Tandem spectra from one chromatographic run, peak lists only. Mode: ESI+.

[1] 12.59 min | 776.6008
71.0883 [44]
113.1326 [344]
127.0393 [501]
145.0491 [306]
149.0223 [791]
150.0254 [65]
167.0338 [317]
239.1629 [135]
257.1726 [319]
261.1475 [104]
279.1568 [240]
369.2985 [930]
370.3020 [228]
391.2820 [999]
392.2862 [229]
407.2543 [308]
408.2578 [86]
409.2565 [46]
413.2645 [41]

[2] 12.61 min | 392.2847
149.0227 [603]
150.0266 [47]
167.0322 [165]
279.1561 [175]
280.1588 [29]
392.2846 [999]

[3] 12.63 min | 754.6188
99.0446 [45]
113.1319 [81]
127.0389 [617]
145.0492 [394]
239.1629 [153]
257.1733 [361]
258.1755 [54]
369.2989 [999]
370.3019 [259]
391.2797 [47]

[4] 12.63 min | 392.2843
149.0229 [362]
150.0273 [30]
167.0327 [91]
279.1550 [191]
392.2837 [999]

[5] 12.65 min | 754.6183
113.1322 [64]
127.0391 [437]
145.0496 [322]
239.1625 [119]
257.1735 [341]
258.1761 [46]
369.2985 [999]
370.3026 [254]
391.2780 [62]

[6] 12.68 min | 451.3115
210.1128 [124]
228.1219 [145]
391.2802 [999]
391.3394 [49]
392.2825 [235]

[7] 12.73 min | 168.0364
73.1034 [93]
81.9504 [81]
85.0636 [82]
88.9383 [64]
94.9994 [81]
110.0690 [58]
111.0807 [75]
123.0917 [81]
124.0928 [140]
125.0845 [121]
126.0691 [315]
133.0669 [67]
139.1096 [62]
149.1065 [52]
151.0113 [999]
151.0717 [130]
151.0935 [216]
152.0286 [89]

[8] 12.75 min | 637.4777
149.1323 [55]
191.1776 [99]
205.1949 [98]
223.1450 [49]
251.1367 [67]
269.1509 [59]
278.1372 [67]
289.1892 [137]
311.1559 [56]
317.1828 [538]
318.1875 [142]
335.1942 [999]
336.1967 [230]
353.2050 [96]
363.2629 [272]
364.2648 [70]
377.2057 [69]
381.2711 [134]
409.3816 [207]
410.3838 [122]
423.2840 [510]
424.2877 [116]
447.3212 [140]
465.3298 [252]
466.3337 [57]
479.3410 [55]
507.3387 [83]
525.3478 [104]
553.4207 [102]
577.4540 [345]
578.4560 [120]
597.4609 [68]
637.4763 [521]

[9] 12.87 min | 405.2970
107.0499 [64]
145.0285 [65]
149.0963 [51]
177.0530 [999]
178.0562 [106]
195.0629 [710]
196.0659 [58]
403.3569 [135]
405.3004 [67]

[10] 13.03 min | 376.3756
71.0916 [69]
85.1032 [124]
89.0624 [410]
107.0706 [999]
359.3505 [673]
360.3531 [144]

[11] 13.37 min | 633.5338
95.0844 [52]
109.1027 [91]
121.1012 [63]
135.1194 [66]
137.1322 [43]
149.1307 [167]
163.1482 [87]
191.1792 [478]
192.1806 [56]
203.1778 [169]
205.1955 [384]
217.1942 [138]
299.2686 [44]
409.3815 [999]
410.3881 [171]

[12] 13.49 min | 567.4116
83.0230 [289]
507.3801 [999]
508.3815 [316]
509.3806 [56]

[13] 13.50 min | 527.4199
95.0864 [61]
109.1014 [999]
110.1024 [100]
121.0606 [103]
121.0989 [64]
135.1160 [144]
137.1319 [67]
147.1146 [110]
149.1320 [101]
161.1318 [55]
163.1482 [109]
175.1481 [56]
177.1661 [85]
179.1813 [42]
187.1484 [98]
189.1616 [140]
190.1662 [47]
191.1772 [119]
201.1609 [111]
203.1774 [310]
215.1781 [70]
217.1961 [125]
219.2149 [59]
229.1915 [55]
249.1855 [43]
255.2093 [46]
283.2490 [47]
299.2700 [83]
325.2879 [268]
385.3086 [177]
386.3103 [65]
407.3679 [908]
408.3679 [307]
409.3735 [44]
467.3810 [165]
468.3893 [116]

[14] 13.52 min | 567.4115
83.0234 [334]
507.3802 [999]
508.3831 [397]
509.3790 [65]

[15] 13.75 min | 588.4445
139.0749 [47]
167.0691 [41]
185.0807 [50]
213.0745 [999]
214.0778 [114]
253.0686 [214]
269.1369 [557]
270.1393 [83]
287.1458 [57]
309.1316 [97]
399.2726 [371]
400.2763 [77]
439.2715 [41]

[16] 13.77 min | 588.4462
139.0754 [53]
167.0703 [45]
181.0482 [125]
207.0648 [44]
209.0800 [78]
211.0589 [62]
213.0747 [999]
214.0785 [139]
229.0703 [81]
235.0605 [59]
253.0691 [438]
254.0716 [84]
269.1362 [602]
270.1400 [83]
285.1310 [53]
287.1470 [53]
309.1318 [226]
310.1352 [75]
383.2047 [101]
397.2562 [52]
399.2726 [380]
400.2758 [94]
439.2668 [66]
440.2751 [40]

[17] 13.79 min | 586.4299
163.0736 [89]
168.0361 [71]
181.0491 [253]
181.0831 [44]
191.0710 [45]
193.0471 [81]
207.0645 [88]
209.0795 [152]
211.0590 [155]
213.0746 [463]
225.0749 [64]
229.0704 [206]
235.0591 [94]
253.0698 [999]
254.0731 [125]
263.1284 [40]
267.1213 [50]
269.1368 [267]
285.1324 [216]
309.1313 [661]
310.1342 [117]
341.1971 [54]
383.2055 [365]
384.2087 [67]
397.2578 [252]
398.2618 [51]
399.2724 [194]
439.2676 [290]
440.2702 [69]

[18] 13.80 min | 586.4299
149.0584 [41]
163.0745 [97]
168.0376 [80]
181.0489 [260]
193.0478 [90]
207.0644 [76]
209.0796 [172]
211.0584 [187]
213.0746 [279]
225.0760 [54]
229.0692 [164]
235.0578 [91]
253.0700 [999]
254.0717 [152]
263.1274 [42]
267.1255 [55]
269.1380 [76]
285.1319 [329]
286.1355 [45]
309.1322 [665]
310.1349 [120]
341.1930 [48]
383.2056 [403]
384.2090 [114]
397.2577 [188]
398.2616 [51]
399.2735 [57]
439.2683 [273]
440.2697 [80]

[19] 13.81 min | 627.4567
70.0748 [66]
80.9520 [127]
131.0889 [83]
152.0116 [60]
221.1029 [115]
238.1100 [118]
249.1046 [70]
250.1183 [123]
253.1193 [93]
256.0865 [88]
266.0996 [277]
266.1253 [85]
267.1157 [282]
277.1039 [230]
278.1349 [60]
285.1250 [74]
293.1004 [193]
294.0981 [77]
295.1139 [999]
296.1164 [220]
311.1144 [108]
312.1117 [247]
313.1286 [124]
313.1765 [105]
367.1785 [66]
368.1702 [478]
369.1863 [459]
370.1894 [66]
416.1044 [79]
424.2432 [89]
441.2908 [98]
490.2038 [111]
589.5548 [67]
603.3267 [96]
625.3470 [85]
627.4552 [80]

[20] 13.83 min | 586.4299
163.0751 [99]
165.0537 [52]
168.0361 [71]
181.0491 [235]
191.0697 [57]
193.0492 [164]
195.0649 [55]
207.0632 [61]
209.0793 [168]
211.0591 [301]
213.0750 [977]
214.0771 [62]
229.0680 [115]
235.0589 [82]
253.0691 [999]
254.0733 [110]
267.1208 [119]
269.1377 [148]
285.1321 [847]
286.1376 [134]
287.1455 [70]
309.1312 [650]
310.1365 [111]
325.1976 [73]
327.1431 [58]
383.2055 [441]
384.2086 [94]
397.2572 [146]
399.2735 [137]
439.2674 [219]
440.2745 [67]
455.3349 [115]
495.3271 [47]
509.3812 [41]

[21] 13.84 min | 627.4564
111.0829 [49]
146.0639 [50]
163.1997 [47]
184.9629 [42]
211.0443 [128]
232.0961 [41]
247.1006 [41]
248.0930 [91]
267.1299 [108]
277.0907 [57]
277.1089 [57]
293.1085 [176]
294.0970 [73]
295.1148 [999]
296.1213 [172]
296.2737 [47]
309.1322 [82]
311.0990 [47]
313.1261 [152]
349.1660 [92]
367.1873 [149]
369.1871 [426]
370.1984 [111]
374.9316 [43]
378.0825 [74]
441.3087 [97]
479.2896 [99]
480.3434 [56]
481.0581 [43]
481.3601 [56]
490.2105 [68]
601.4406 [49]
602.3375 [199]
603.3400 [117]
609.4202 [48]
625.3608 [216]

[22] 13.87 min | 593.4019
191.1795 [24]
205.1925 [27]
213.0750 [78]
214.0753 [23]
409.3817 [46]
591.3860 [446]
591.4599 [25]
593.4020 [999]

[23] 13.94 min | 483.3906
95.0849 [47]
137.1310 [49]
165.0897 [999]
166.0948 [74]
191.1786 [65]
205.1207 [170]
205.1950 [57]
208.0990 [61]
209.0959 [135]
423.3618 [224]
424.3332 [382]
425.3387 [342]
426.3445 [45]
481.3618 [47]

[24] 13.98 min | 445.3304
165.0890 [49]
177.0537 [948]
178.0578 [99]
195.0645 [999]
196.0676 [116]
445.3299 [208]

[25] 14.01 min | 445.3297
109.1026 [49]
145.0272 [59]
177.0536 [999]
177.1632 [40]
178.0578 [115]
195.0645 [869]
196.0655 [101]
445.3295 [136]

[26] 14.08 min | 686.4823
205.0845 [82]
233.0801 [60]
251.0906 [416]
252.0936 [59]
269.1010 [232]
307.1543 [76]
308.1533 [45]
325.1631 [999]
326.1660 [187]
367.1758 [58]
437.2898 [102]
497.3095 [166]
498.3165 [42]

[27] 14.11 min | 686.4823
205.0854 [91]
233.0799 [76]
251.0897 [549]
252.0939 [95]
269.1009 [273]
270.1028 [44]
307.1531 [97]
308.1476 [101]
309.1547 [43]
325.1636 [999]
326.1670 [179]
367.1740 [64]
385.1844 [62]
437.2902 [136]
438.2900 [41]
497.3092 [143]
498.3159 [52]
609.4360 [55]

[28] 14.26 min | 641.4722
121.8752 [105]
125.0445 [120]
125.1357 [106]
135.0624 [108]
155.1102 [122]
168.0387 [279]
189.0883 [356]
190.0897 [282]
225.0744 [495]
231.2155 [110]
237.1258 [113]
249.1765 [112]
255.2315 [125]
281.1383 [774]
290.1016 [143]
307.1136 [999]
313.1853 [526]
318.9596 [108]
325.1474 [138]
326.1274 [155]
343.2003 [113]
355.2732 [133]
380.3124 [125]
381.1871 [654]
382.1876 [373]
411.2775 [293]
426.3202 [174]
495.3177 [141]
506.2036 [106]
597.4584 [138]
598.4578 [891]
599.4741 [284]
603.4505 [115]
616.4800 [133]
638.4984 [110]
641.4744 [216]

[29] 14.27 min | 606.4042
115.1096 [14]
171.0359 [13]
179.0724 [23]
197.0821 [30]
207.0677 [17]
225.0738 [94]
227.0819 [21]
233.1232 [17]
281.1373 [18]
363.2619 [13]
493.2789 [49]
545.3820 [14]
606.4045 [999]

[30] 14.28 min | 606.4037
125.0284 [14]
171.0257 [14]
197.0798 [14]
207.0674 [14]
225.0746 [69]
226.0814 [13]
233.1267 [19]
251.1339 [14]
321.1213 [12]
363.2617 [25]
493.2732 [35]
494.2737 [17]
606.4041 [999]

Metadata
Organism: Euphorbia milii
Acquired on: Maxis II q-TOF
Study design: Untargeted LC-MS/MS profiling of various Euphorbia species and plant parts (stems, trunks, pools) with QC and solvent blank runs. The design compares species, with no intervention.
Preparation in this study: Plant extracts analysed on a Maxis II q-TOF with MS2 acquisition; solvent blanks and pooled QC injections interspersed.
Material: stem
Study: Various plant parts
Tags: Euphorbia, LC-MS
